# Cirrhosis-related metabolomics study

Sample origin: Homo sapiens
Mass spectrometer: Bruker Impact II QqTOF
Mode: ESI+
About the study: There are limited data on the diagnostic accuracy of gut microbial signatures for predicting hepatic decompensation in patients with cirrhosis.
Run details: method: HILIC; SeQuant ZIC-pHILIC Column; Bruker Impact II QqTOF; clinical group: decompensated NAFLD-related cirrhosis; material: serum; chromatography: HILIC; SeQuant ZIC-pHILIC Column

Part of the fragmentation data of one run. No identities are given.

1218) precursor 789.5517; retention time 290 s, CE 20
(89.0631,999), (101.0987,325), (103.0789,629), (133.0901,744), (147.1054,460)

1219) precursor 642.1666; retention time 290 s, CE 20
(642.1597,999)

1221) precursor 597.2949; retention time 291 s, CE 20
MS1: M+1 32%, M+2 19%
(299.1442,62), (313.1603,20), (464.2907,999), (465.2929,274), (466.2933,70), (482.3012,196), (483.3026,63), (499.3264,72), (500.3127,77), (501.3156,23), (517.3368,128), (518.3449,36), (597.2957,215)

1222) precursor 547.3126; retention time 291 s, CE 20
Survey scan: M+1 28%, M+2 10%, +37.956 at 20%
(339.2753,40), (412.2893,28), (414.3068,999), (415.3089,249), (416.3127,33), (432.3175,351), (433.3209,86), (434.3264,21), (449.3432,82), (450.3304,41), (467.3557,22), (547.3126,62)

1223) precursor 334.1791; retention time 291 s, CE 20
(69.0360,329), (146.0676,808), (147.0519,507), (152.1112,182), (196.1376,150), (214.1480,207), (230.1263,999), (316.1606,171)

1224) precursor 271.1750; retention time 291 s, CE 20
(84.0475,315), (97.1057,159), (130.0536,999), (147.0800,201)

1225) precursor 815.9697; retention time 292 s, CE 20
(89.0631,999), (103.0792,802), (133.0897,843), (147.1056,637), (301.1245,602)

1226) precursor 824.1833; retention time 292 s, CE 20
(89.0628,999), (103.0783,505), (133.0897,579), (147.1060,615), (191.1313,457)

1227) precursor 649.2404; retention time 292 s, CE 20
(89.0624,528), (299.1439,999), (301.1238,510), (317.1211,431), (325.1250,409), (331.1351,539), (438.2752,567), (530.2058,478), (547.2260,596), (631.2474,486)

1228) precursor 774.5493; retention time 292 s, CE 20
(87.0835,281), (89.0629,999), (103.0785,463), (133.0904,778), (147.1051,407), (177.1175,271), (191.1313,352), (313.1598,663)

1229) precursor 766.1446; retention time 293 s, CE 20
(73.0677,240), (87.0831,306), (89.0627,438), (101.0630,220), (103.0801,293), (131.1098,217), (133.0898,999), (177.1175,282), (301.1207,371), (315.1395,878)

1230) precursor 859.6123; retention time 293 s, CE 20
(89.0629,999), (133.0909,875), (177.1164,674)

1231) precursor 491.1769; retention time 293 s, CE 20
(315.1396,464), (491.1741,999)

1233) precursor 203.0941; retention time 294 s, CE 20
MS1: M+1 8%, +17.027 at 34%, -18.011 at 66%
(149.0632,999)

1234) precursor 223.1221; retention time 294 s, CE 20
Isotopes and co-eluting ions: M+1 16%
(103.0431,999)

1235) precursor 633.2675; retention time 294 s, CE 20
(89.0625,54), (299.1444,181), (301.1226,188), (345.1513,73), (429.1748,64), (631.2413,92), (633.2648,999)

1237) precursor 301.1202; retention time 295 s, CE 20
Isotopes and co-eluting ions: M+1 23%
(255.1185,999), (299.1450,545), (301.1245,590)

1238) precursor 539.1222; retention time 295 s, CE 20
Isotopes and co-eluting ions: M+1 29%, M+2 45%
(539.1199,999)

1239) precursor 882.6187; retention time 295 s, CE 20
(89.0622,999), (133.0906,625), (301.1238,926), (603.5390,764)

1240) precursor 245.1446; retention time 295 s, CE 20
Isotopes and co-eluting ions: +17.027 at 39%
(130.0535,999), (181.1012,884)

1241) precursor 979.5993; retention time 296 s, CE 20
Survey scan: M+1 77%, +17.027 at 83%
(414.3082,336), (432.3172,639), (433.3213,203), (450.3301,999), (451.3340,216), (533.3342,219), (899.6492,253), (979.5957,363)

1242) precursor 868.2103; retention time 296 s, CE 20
(89.0626,845), (103.0794,999), (133.0915,970), (597.3023,681)

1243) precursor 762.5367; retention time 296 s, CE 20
(89.0631,999), (101.0997,264), (103.0793,525), (133.0901,611), (147.1069,414), (299.1447,425), (301.1241,227), (315.1407,720), (475.1788,768), (476.1846,279), (760.3019,366)

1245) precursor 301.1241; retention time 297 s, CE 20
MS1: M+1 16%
(255.1180,999), (299.1429,561), (301.1241,687)

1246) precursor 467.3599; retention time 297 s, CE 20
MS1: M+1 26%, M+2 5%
(76.0420,51), (158.0851,32), (161.1354,27), (175.1522,32), (201.1689,42), (264.1596,21), (321.2626,35), (339.2743,127), (340.2773,27), (414.3068,999), (415.3116,272), (416.3149,37), (432.3193,522), (433.3217,148), (434.3230,27), (450.3293,293), (451.3300,65)

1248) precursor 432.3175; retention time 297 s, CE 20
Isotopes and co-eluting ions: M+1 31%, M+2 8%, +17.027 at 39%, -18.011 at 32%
(76.0422,154), (119.0898,595), (339.2727,226), (414.3067,999), (415.2155,209), (415.3099,304), (432.3171,162)

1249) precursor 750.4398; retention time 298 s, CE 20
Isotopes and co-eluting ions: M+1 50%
(87.0838,39), (89.0626,171), (101.0626,46), (103.0785,65), (133.0893,180), (147.1065,86), (159.1407,40), (177.1157,65), (191.1334,39), (299.1451,109), (301.1234,999), (302.1264,152), (750.4399,118)

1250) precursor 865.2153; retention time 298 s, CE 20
(89.0623,999), (103.0790,399), (133.0894,660)

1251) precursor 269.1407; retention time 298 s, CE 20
(84.0482,351), (97.1044,228), (101.0746,254), (125.1003,253), (129.0695,187), (130.0546,999), (147.0806,273)

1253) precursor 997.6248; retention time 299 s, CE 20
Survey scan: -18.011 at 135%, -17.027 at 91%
(432.3184,734), (450.3271,891), (467.3553,320), (547.3131,534), (899.6450,558), (900.6521,426), (979.6067,999), (980.6038,628), (981.6078,329)

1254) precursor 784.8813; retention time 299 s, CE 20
(89.0627,596), (101.0979,182), (103.0786,447), (117.0944,167), (133.0898,550), (147.1063,275), (177.1179,300), (191.1322,162), (333.1487,999), (334.1494,285), (334.1738,564)

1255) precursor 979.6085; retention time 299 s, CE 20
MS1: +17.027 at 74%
(414.3094,369), (432.3159,902), (433.3224,195), (450.3271,999), (451.3295,271), (533.3340,159), (899.6417,435), (900.6509,188), (979.6075,384)

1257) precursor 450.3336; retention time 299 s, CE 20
(76.0419,86), (135.1202,20), (147.1198,24), (149.1350,24), (158.0854,73), (161.1362,25), (175.1525,36), (189.1691,22), (201.1685,62), (215.1839,25), (238.1484,22), (321.2617,51), (339.2733,137), (340.2754,47), (414.3070,999), (415.3101,318), (416.3142,54), (432.3178,391), (433.3201,114), (434.3208,24), (450.3281,59)

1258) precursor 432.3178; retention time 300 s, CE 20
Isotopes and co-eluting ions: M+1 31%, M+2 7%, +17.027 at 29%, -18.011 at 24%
(119.0898,583), (135.0843,251), (339.2738,222), (414.3053,999), (415.2184,222), (415.3101,367)

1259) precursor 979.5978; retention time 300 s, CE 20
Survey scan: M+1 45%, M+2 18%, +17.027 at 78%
(414.3077,424), (415.3104,213), (432.3166,944), (433.3211,309), (450.3277,999), (451.3319,370), (899.6406,430), (900.6492,272), (979.6121,448)

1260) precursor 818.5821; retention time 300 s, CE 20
(89.0627,999), (103.0786,364), (133.0900,657), (147.1064,328), (191.1334,381), (249.1752,257), (301.1229,358)

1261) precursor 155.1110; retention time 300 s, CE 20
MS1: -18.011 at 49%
(92.0519,565), (108.0477,370), (110.0637,225), (136.0437,759), (153.0704,999)

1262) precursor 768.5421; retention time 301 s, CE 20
(89.0630,999), (103.0783,503), (133.0895,715), (145.1268,264), (147.1057,326), (301.1230,351)

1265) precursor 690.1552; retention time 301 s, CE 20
(89.0628,999), (103.0786,275), (129.0937,174), (133.0893,451), (147.1056,301), (465.3103,190)

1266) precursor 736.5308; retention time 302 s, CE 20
(87.0835,213), (89.0628,999), (103.0783,433), (133.0901,734), (147.1052,519), (161.1208,187), (177.1172,207), (191.1311,225), (285.1270,189)

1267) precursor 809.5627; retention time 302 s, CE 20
(87.0474,322), (87.0837,378), (89.0631,999), (103.0789,732), (133.0895,950), (147.1067,543), (177.1169,380), (191.1323,386)

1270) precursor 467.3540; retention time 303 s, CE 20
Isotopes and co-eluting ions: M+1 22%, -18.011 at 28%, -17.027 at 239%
(76.0420,55), (158.0861,59), (175.1527,38), (201.1690,28), (215.1825,27), (238.1483,25), (252.1646,21), (321.2641,37), (339.2741,115), (340.2790,50), (414.3073,999), (415.3101,262), (416.3148,50), (432.3177,569), (433.3208,168), (434.3257,23), (450.3267,270), (451.3293,82)

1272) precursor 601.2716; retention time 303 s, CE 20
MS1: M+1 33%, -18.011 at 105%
(153.0696,378), (287.1444,90), (299.1436,999), (300.1485,189), (301.1233,85), (301.1577,71), (303.1378,199), (313.1607,69), (464.2892,227), (465.2917,340), (466.2904,246), (467.2924,61), (483.3058,77), (599.2543,155), (599.2961,120), (601.2737,240)

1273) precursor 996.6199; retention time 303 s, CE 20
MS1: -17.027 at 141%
(414.3036,248), (432.3149,556), (449.3471,211), (450.3282,999), (451.3350,282), (467.3563,210), (547.3110,538), (548.3196,219), (899.6477,518), (900.6425,362), (979.6020,778), (980.6075,357), (996.6289,364)

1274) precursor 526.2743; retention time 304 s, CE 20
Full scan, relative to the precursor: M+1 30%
(287.2065,364), (453.3076,209), (463.2392,999), (464.2495,225), (524.3748,333), (526.2784,155)

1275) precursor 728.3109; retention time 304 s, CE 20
(87.0835,223), (89.0626,999), (101.0629,205), (103.0785,452), (133.0893,744), (145.1261,235), (147.1056,474), (191.1326,218)

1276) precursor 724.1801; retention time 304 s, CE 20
(87.0832,164), (89.0624,999), (101.0632,184), (103.0781,423), (133.0891,479), (147.1044,228), (177.1189,202), (271.1699,220)

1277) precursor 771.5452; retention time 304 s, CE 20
(89.0620,982), (103.0783,388), (133.0893,999), (147.1068,518), (191.1318,319)

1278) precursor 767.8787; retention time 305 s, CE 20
(87.0838,250), (89.0631,999), (101.0996,305), (103.0788,449), (133.0905,554), (147.1063,339), (301.1253,273), (315.1401,290), (316.1426,232), (319.1352,183)

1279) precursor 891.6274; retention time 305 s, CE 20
(89.0622,999), (133.0901,918), (147.1048,593), (301.1252,642)

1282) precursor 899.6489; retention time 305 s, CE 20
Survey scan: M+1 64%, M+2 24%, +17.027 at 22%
(89.0633,72), (133.0905,46), (414.3069,432), (415.3115,117), (432.3180,999), (433.3189,328), (434.3262,51), (450.3277,768), (451.3302,249), (452.3377,39), (601.2664,30), (899.6454,415)
